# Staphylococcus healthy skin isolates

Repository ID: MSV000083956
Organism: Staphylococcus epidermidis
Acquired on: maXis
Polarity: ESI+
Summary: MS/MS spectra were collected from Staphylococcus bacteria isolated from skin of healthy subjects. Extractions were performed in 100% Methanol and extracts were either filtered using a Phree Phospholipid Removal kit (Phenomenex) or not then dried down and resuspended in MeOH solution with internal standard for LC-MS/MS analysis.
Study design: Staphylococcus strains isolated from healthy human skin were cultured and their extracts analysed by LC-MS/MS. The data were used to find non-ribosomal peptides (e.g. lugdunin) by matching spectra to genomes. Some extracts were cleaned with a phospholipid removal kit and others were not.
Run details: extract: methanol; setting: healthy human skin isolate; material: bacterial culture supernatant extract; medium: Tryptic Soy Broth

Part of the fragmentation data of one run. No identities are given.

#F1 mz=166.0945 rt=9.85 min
moz = [96.0565, 120.0785, 124.0861, 125.0895, 166.0973];
ab = [1070, 2455, 1279, 1958, 9999];

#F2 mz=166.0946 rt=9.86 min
moz = [120.0805, 124.0890, 125.9884, 164.0393, 166.0919];
ab = [3642, 1756, 958, 1853, 9999];

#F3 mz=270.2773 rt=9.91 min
moz = [203.9837, 270.2784];
ab = [605, 9999];

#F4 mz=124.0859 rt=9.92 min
moz = [104.9945, 124.0868];
ab = [84, 9999];

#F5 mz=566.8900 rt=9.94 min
moz = [101.0779, 116.0723, 226.9440, 230.1103, 238.8951, 294.9335, 339.7761, 362.8680, 362.9253, 430.9190, 431.9205, 432.9171, 450.9392, 507.1427, 522.8821, 543.7217];
ab = [453, 2058, 4321, 2715, 1317, 3291, 453, 1440, 9999, 6420, 1193, 1687, 1276, 864, 1235, 1482];

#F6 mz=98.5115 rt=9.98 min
moz = [87.0016, 90.9436, 96.0123, 97.0072];
ab = [7738, 3564, 6171, 9999];
